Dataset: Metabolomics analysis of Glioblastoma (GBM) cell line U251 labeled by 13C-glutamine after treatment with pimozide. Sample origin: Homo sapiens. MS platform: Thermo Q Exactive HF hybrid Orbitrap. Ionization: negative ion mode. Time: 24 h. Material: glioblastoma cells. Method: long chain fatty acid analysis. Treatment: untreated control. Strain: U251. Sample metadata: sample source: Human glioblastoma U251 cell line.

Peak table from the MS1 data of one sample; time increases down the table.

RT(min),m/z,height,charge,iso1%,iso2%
12.60,564.241,1.9e5,1,35,14
12.61,546.318,2.2e5,1,32,-
12.61,614.306,6.4e4,-,-,-
12.62,363.232,9.8e4,1,27,42
12.62,375.267,1.5e5,-,-,-
12.62,370.260,9.5e4,-,-,-
12.63,648.296,6.1e4,1,40,-
12.63,459.230,5.7e4,-,-,-
12.64,313.239,7.4e4,-,-,-
12.65,634.372,1.6e5,-,-,-
12.65,620.356,1.1e5,1,32,-
12.65,492.345,5.1e4,-,-,-
12.65,542.337,5.0e4,-,-,-
12.65,695.344,2.2e5,-,-,-
12.65,356.281,1.3e5,-,-,-
12.65,390.254,6.2e4,-,-,-
12.65,648.387,5.3e4,-,-,-
12.65,742.434,6.7e4,-,-,-
12.65,429.287,5.7e4,-,-,-
12.66,372.161,9.7e4,-,-,-
12.66,696.348,8.3e4,-,-,-
12.66,539.335,6.9e4,1,37,38
12.66,621.299,6.5e4,-,-,-
12.67,275.202,6.5e4,-,-,-
12.67,415.323,1.4e5,1,29,-
12.67,546.365,6.9e4,1,36,-
12.68,403.307,1.3e5,-,-,-
12.68,410.292,1.1e5,-,-,-
12.68,611.323,1.0e5,-,-,-
12.68,456.242,9.4e4,-,-,-
12.68,476.279,7.2e4,-,-,-
12.68,417.323,1.2e5,1,25,-
12.69,527.307,7.5e4,-,-,-
12.69,548.292,5.4e4,-,-,-
12.69,574.316,1.1e5,1,32,-
12.69,628.284,7.9e4,-,-,-
12.70,506.325,1.4e5,1,30,-
12.70,625.228,6.8e4,1,46,-
12.70,361.260,5.3e4,-,-,-
12.70,321.244,1.1e5,1,23,-
